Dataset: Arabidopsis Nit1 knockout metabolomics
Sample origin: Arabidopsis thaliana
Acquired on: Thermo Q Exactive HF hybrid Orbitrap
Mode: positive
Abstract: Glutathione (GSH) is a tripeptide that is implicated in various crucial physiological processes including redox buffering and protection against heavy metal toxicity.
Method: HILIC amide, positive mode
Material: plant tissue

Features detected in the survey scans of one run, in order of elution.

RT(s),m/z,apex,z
289,83.060,9.1e5,-
289,210.076,4.9e5,-
289,146.083,4.9e5,-
290,95.049,5.1e5,-
290,373.090,2.5e6,1
290,372.202,1.8e6,1
290,357.116,1.0e6,1
290,542.237,9.9e5,1
290,526.263,7.7e5,1
291,410.158,1.3e6,1
291,394.184,5.4e5,-
291,370.096,1.6e6,1
291,146.060,1.1e6,1
291,92.037,1.1e6,-
291,84.045,1.1e6,-
291,208.043,4.8e5,-
292,404.192,3.0e6,1
292,291.029,3.0e6,1
292,409.147,1.2e6,-
292,439.064,5.3e5,-
292,284.171,4.8e5,-
292,83.060,1.1e6,-
293,128.082,5.7e5,-
293,156.113,2.8e6,-
293,305.100,1.2e6,1
293,289.126,6.5e5,-
293,592.151,6.1e5,1
293,354.176,5.4e5,-
293,375.106,4.8e5,-
293,318.301,1.0e6,-
293,571.222,7.7e5,-
293,137.060,5.1e5,-
293,267.144,4.9e5,-
294,124.087,1.1e6,-
294,203.139,5.2e5,-
295,112.157,1.4e6,-
295,114.161,4.2e5,-
295,373.129,3.8e6,1
295,86.097,1.8e6,-
295,355.118,1.0e6,-
295,575.174,8.5e5,-
295,343.296,7.8e5,-
295,219.066,5.8e5,-
296,371.145,2.8e6,1
296,416.433,2.6e6,-
296,105.417,2.2e6,-
296,720.555,2.0e6,1
296,591.148,2.0e6,-
296,192.066,1.7e6,-
296,376.101,1.6e6,-
296,481.111,1.3e6,-
296,106.050,1.1e6,-
296,460.182,1.0e6,-
296,207.207,8.3e5,-
296,377.075,6.5e5,-
296,343.118,6.5e5,-
296,102.821,2.2e6,-
296,416.423,1.4e6,-
296,60.081,1.4e6,-
296,416.443,1.3e6,-
296,389.158,6.5e5,-
297,104.399,1.9e6,-
297,77.039,6.1e5,-
297,215.088,4.2e5,-
297,617.127,7.2e5,-
297,104.114,2.6e6,-
297,103.816,2.1e6,-
297,287.056,1.0e6,-
297,64.351,5.2e5,-
298,103.815,1.7e6,-
298,103.220,4.7e5,-
299,104.116,1.6e6,-
299,505.183,8.8e5,-
299,526.112,8.1e5,-
299,130.065,2.8e6,-
299,105.113,1.5e6,-
299,470.145,1.4e6,1
299,105.113,1.4e6,-
299,176.111,1.2e6,-
299,459.163,9.1e5,-
299,286.092,7.8e5,-
299,373.184,4.6e5,-
300,104.089,2.7e6,-
300,104.127,3.4e6,-
300,160.076,2.2e6,-
300,111.092,1.4e6,-
300,84.045,1.2e6,-
300,153.127,1.2e6,-
300,104.119,8.1e5,-
300,124.112,7.2e5,-
300,339.119,6.2e5,-
300,420.149,6.1e5,-
300,177.066,2.5e6,1
300,438.234,1.9e6,-
300,314.181,1.4e6,-
300,302.124,1.2e6,-
300,436.123,1.0e6,-
300,481.135,6.3e5,-
300,170.100,5.0e5,-
301,478.124,1.8e6,-
301,214.078,1.0e6,-
301,128.071,5.2e5,-
301,495.150,5.0e5,-
301,138.128,2.2e6,-
301,218.103,1.7e6,-
302,570.219,2.9e6,1
302,528.181,2.5e6,1
302,355.118,1.2e6,1
302,319.137,5.7e5,-
303,335.111,5.1e5,-
303,129.102,1.9e6,-
303,591.148,1.3e6,1
303,137.060,6.0e5,-
303,575.174,5.9e5,1
303,219.066,4.8e5,-
304,88.076,3.9e6,-
304,118.065,2.3e6,-
304,214.102,5.6e5,-
304,600.229,4.6e5,1
305,393.135,2.3e6,1
305,90.055,5.6e5,-
305,399.216,1.6e6,-
305,400.237,1.1e6,-
305,377.161,1.0e6,-
305,175.115,7.0e5,-
305,443.189,4.8e5,1
306,142.098,3.1e6,1
306,413.232,1.2e6,-
306,459.163,9.9e5,1
306,125.071,6.0e5,-
306,439.237,4.4e5,-
306,116.071,1.8e6,-
306,516.180,9.1e5,1
307,378.187,3.2e6,1
307,112.076,2.9e6,1
307,92.037,1.4e6,-
307,140.071,1.3e6,-
307,287.055,8.3e5,1
307,449.192,7.1e5,-
307,617.127,5.8e5,1
307,351.177,5.7e5,-
307,64.351,5.3e5,-
307,196.046,2.1e6,1
307,176.111,1.8e6,-
307,70.065,1.6e6,1
307,111.092,1.4e6,1
308,118.065,2.1e6,-
308,60.045,4.8e5,-
308,88.076,3.9e6,-
308,97.076,7.4e5,-
308,291.084,4.4e5,-
309,270.155,1.1e6,1
309,84.045,1.0e6,1
309,253.128,6.7e5,-
309,422.107,6.2e5,-
309,72.081,4.9e5,-
309,124.112,1.6e6,-
309,111.092,1.2e6,-
309,481.135,1.0e6,1
309,204.088,9.2e5,-
309,464.108,5.9e5,1
311,106.050,5.7e5,-
311,423.180,3.4e6,1
311,293.117,1.5e6,-
311,211.061,5.7e5,-
311,542.260,5.1e5,1
311,259.124,4.2e5,-
313,146.064,4.0e6,-
313,88.076,3.9e6,-
313,326.124,4.5e5,-
313,73.065,8.6e5,-
313,291.182,6.3e5,1
313,214.102,6.1e5,-
314,118.065,2.2e6,-
314,343.100,7.0e5,1
314,324.108,4.6e5,-
314,341.135,4.6e5,-
315,437.078,1.3e6,1
315,291.084,9.9e5,1
315,275.110,9.7e5,-
315,298.186,6.8e5,1
315,388.161,4.2e5,-
315,506.166,2.0e6,1
315,73.065,1.3e6,-
315,117.057,1.2e6,1
315,124.087,9.7e5,-
315,145.050,8.6e5,-
315,85.029,6.9e5,-
315,166.073,6.5e5,-
315,97.029,4.4e5,-
316,118.065,2.2e6,-
316,153.128,2.0e6,1
316,314.181,5.1e5,1
316,496.106,4.0e6,1
316,206.051,3.6e6,1
316,205.043,2.3e6,1
316,479.079,2.1e6,1
316,177.048,1.3e6,1
316,513.133,1.3e6,1
316,558.191,1.2e6,1
